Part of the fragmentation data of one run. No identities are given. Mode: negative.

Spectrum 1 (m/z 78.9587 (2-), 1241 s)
62.9636,1%
78.9587,100%

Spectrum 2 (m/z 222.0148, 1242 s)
78.9587,100%
140.0119,83%
179.9836,2%

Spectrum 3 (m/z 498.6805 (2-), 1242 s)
89.0242,12%
96.0090,11%
101.0244,18%
119.0350,14%
154.0623,100%
179.0562,18%
190.0623,19%
221.0667,39%
251.0786,22%
351.1424,17%

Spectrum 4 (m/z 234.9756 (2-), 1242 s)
59.0133,100%
131.9727,8%
175.9625,8%

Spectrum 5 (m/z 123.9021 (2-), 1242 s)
79.9571,2%
123.9021,100%

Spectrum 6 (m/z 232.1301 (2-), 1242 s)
59.0133,53%
73.0403,2%
74.0243,13%
145.0983,19%
158.1299,39%
170.1300,27%
184.1091,12%
187.9885,4%
202.1198,100%
232.1303,13%

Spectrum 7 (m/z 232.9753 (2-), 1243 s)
59.0133,100%
74.0243,1%
104.0355,1%
144.9956,1%
159.1330,3%
171.1335,2%
188.9856,6%
202.1198,1%
203.1233,7%
214.9142,4%

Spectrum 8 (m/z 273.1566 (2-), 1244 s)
127.0513,45%
144.1142,38%
145.0619,17%
145.0983,15%
158.1299,8%
211.1565,100%
229.1669,10%
237.1359,8%
255.1462,40%
273.1567,43%

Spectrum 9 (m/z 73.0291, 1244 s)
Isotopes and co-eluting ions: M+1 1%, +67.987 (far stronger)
68.3004,1%
73.0291,100%

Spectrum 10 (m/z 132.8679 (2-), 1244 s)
71.0134,10%
72.9926,2%
89.0241,2%
115.0037,24%
132.8679,100%

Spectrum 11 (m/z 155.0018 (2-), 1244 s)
59.0132,53%
73.0292,19%
78.9587,67%
93.0455,13%
94.0491,100%
96.9696,64%
137.0551,21%
138.0391,75%
154.9990,13%
172.9580,21%

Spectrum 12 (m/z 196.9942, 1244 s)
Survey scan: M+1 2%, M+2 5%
76.9696,3%
126.0560,12%
154.9474,14%
178.9838,100%
196.9943,26%

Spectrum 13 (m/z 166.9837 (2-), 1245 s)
78.9588,6%
80.8451,1%
92.7755,1%
101.2292,1%
130.2760,1%
138.9525,5%
148.9732,77%
166.9838,100%
173.7761,1%
184.9947,6%

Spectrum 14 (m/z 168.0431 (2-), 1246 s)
78.9587,100%
168.0431,5%

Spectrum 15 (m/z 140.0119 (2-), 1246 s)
78.9587,100%
140.0118,8%

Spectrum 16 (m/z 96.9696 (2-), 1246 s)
78.9587,100%
96.9695,23%

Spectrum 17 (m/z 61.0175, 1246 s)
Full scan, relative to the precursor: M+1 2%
60.9925,2%
61.0175,100%

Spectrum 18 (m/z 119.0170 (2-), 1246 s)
59.0132,1%
60.9746,3%
73.0290,1%
76.9697,35%
78.9587,2%
94.9805,14%
101.0064,3%
117.0013,3%
119.0170,100%
137.0276,2%

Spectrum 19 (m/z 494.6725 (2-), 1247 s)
71.0134,8%
89.0242,13%
101.0244,20%
119.0350,12%
127.0513,16%
145.0619,100%
179.0563,15%
221.0668,32%
325.1154,14%
343.1262,8%

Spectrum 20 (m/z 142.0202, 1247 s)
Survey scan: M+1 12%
59.0133,97%
60.0166,100%
78.9587,7%
80.9630,14%
142.0208,2%

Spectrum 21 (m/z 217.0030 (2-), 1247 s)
59.0133,100%
78.9587,7%
88.0403,5%
96.9696,15%
146.1017,5%
173.0931,7%
173.1490,21%
174.9925,45%
187.1091,5%
217.0028,9%

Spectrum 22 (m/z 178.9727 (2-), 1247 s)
59.0132,2%
78.9587,21%
96.9696,100%

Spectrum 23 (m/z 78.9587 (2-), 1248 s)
78.9587,100%

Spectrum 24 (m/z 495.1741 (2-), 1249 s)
71.0134,8%
89.0243,14%
101.0244,18%
119.0350,12%
127.0513,15%
145.0619,100%
146.0652,8%
179.0562,14%
221.0667,24%
325.1153,12%

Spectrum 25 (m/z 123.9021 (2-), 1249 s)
79.9571,1%
123.9020,100%

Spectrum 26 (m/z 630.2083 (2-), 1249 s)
87.0086,57%
89.0242,28%
101.0244,47%
113.0244,27%
119.0350,39%
125.0245,34%
290.0882,100%
655.2220,86%
715.2441,34%
835.2867,18%

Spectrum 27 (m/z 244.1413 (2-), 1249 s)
59.0132,5%
78.9587,9%
87.0562,12%
131.0825,8%
158.1299,52%
173.1043,9%
184.1092,4%
202.1198,100%
227.1150,9%
244.1414,33%

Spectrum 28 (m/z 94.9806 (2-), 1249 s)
76.9697,100%
94.9805,59%

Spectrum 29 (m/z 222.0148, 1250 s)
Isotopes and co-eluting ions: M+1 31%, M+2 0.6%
78.9587,100%
123.9021,2%
140.0118,76%
179.9835,2%

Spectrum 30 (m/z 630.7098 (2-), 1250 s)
87.0085,62%
89.0242,36%
101.0243,50%
113.0244,21%
119.0350,37%
125.0244,31%
290.0881,100%
655.2214,77%
656.2253,36%
715.2444,20%

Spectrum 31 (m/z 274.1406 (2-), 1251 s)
127.0513,35%
128.0353,67%
145.0983,100%
195.1138,9%
212.1406,27%
212.1600,15%
213.1244,25%
230.1508,8%
256.1302,75%
274.1406,78%

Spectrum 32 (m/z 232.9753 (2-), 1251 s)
59.0133,100%
74.0244,3%
104.0353,3%
141.0670,2%
159.1331,6%
171.1333,4%
185.1129,2%
188.9857,7%
203.1236,10%
214.9145,4%

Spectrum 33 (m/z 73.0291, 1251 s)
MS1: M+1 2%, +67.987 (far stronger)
50.0713,1%
51.9529,1%
73.0291,100%

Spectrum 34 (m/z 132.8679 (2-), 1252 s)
71.0134,15%
72.9927,3%
89.0242,3%
115.0037,36%
132.8679,100%

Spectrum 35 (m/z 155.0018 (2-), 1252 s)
59.0133,24%
73.0291,19%
78.9587,61%
81.0410,14%
93.0456,26%
94.0490,51%
96.9696,49%
138.0390,100%
161.5442,17%
172.9577,23%

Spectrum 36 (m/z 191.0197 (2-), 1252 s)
57.0339,4%
85.0293,29%
87.0085,45%
104.0352,1%
111.0087,100%
129.0194,6%
131.0462,8%
150.0558,1%
161.0567,6%
191.0196,10%

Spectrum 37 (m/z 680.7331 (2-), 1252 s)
101.0244,43%
113.0245,21%
119.0351,30%
125.0244,26%
290.0880,91%
572.1830,18%
655.2214,100%
715.2439,31%
817.2763,18%
835.2872,37%

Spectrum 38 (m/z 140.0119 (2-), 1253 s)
78.9587,100%
140.0119,9%

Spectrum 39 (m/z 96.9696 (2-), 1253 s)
78.9587,100%
96.9695,23%

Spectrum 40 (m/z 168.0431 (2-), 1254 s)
78.9587,100%
168.0432,5%

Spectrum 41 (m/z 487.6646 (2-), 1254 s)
89.0242,23%
101.0244,36%
113.0357,100%
119.0350,24%
131.0462,43%
153.0670,47%
179.0562,33%
197.0568,24%
221.0666,51%
311.0998,26%

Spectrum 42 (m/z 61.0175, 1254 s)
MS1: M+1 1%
60.9925,2%
61.0175,100%

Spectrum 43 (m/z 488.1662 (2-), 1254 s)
89.0242,24%
101.0244,36%
113.0357,100%
119.0350,25%
131.0462,39%
153.0670,45%
179.0561,26%
197.0568,20%
221.0667,49%
311.0997,20%

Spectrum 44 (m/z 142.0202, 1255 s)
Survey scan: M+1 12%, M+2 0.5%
59.0133,86%
60.0166,100%
78.9587,7%
80.9630,11%
105.8992,1%
122.9764,1%
142.0204,2%

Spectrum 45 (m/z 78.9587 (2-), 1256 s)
78.9587,100%

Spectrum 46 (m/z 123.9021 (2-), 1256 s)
123.9021,100%
124.0074,3%

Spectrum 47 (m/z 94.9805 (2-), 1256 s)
76.9697,100%
94.9805,62%

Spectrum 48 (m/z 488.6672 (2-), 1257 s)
89.0242,20%
101.0243,36%
113.0356,100%
119.0349,33%
131.0461,46%
153.0668,41%
179.0562,31%
197.0568,24%
221.0666,55%
311.0996,20%

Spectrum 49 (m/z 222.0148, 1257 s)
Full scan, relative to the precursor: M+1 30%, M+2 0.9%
78.9587,100%
123.9021,3%
140.0118,76%

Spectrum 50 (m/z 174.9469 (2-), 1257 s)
59.0132,2%
78.9587,100%
145.0618,3%
156.9364,3%
156.9443,6%
156.9511,1%
174.9471,7%

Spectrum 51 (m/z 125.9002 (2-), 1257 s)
125.8998,100%
126.0564,1%

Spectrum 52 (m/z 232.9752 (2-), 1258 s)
59.0133,100%
60.0166,1%
104.0353,3%
128.0352,1%
144.9956,1%
188.9855,8%
203.1233,5%
214.9142,4%

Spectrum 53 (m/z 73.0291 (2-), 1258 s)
50.4801,1%
53.6545,1%
54.2595,1%
58.9144,1%
63.1568,1%
73.0291,100%
75.4515,1%
77.5836,1%
77.6257,1%

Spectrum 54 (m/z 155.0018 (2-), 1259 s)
59.0131,24%
73.0289,18%
78.9587,77%
94.0490,49%
96.9695,58%
111.0757,28%
138.0391,100%
164.6564,14%
164.7187,11%
172.9580,23%

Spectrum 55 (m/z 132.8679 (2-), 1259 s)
71.0134,13%
72.9927,5%
89.0242,2%
115.0036,33%
132.8679,100%

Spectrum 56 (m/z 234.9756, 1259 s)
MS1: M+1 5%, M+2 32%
59.0133,100%
131.9726,11%
175.9625,9%

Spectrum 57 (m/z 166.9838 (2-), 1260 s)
70.4501,1%
78.9587,4%
84.3934,1%
115.5695,1%
119.7437,1%
138.9525,4%
142.8507,1%
148.9732,70%
166.9837,100%
184.9943,4%

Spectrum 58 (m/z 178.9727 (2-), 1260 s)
78.9587,21%
96.9695,100%

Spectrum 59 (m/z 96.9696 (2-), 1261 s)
78.9587,100%
96.9695,22%

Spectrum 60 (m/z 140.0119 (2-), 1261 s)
78.9587,100%
140.0118,8%

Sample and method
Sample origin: Mus musculus
Mass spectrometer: Thermo Exactive Plus Orbitrap
Preparation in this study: BMDMs stimulated 9 h, harvested in cold saline; three-phase chloroform/methanol/water extraction, aqueous phase dried; HILIC amide column, Q Exactive Orbitrap, positive and negative mode, data-dependent MS2.
Material: bone marrow-derived macrophages
Genotype: wild type
Method: HILIC, negative mode
Time: 9 h
Treatment: cystine starvation plus LPS
Data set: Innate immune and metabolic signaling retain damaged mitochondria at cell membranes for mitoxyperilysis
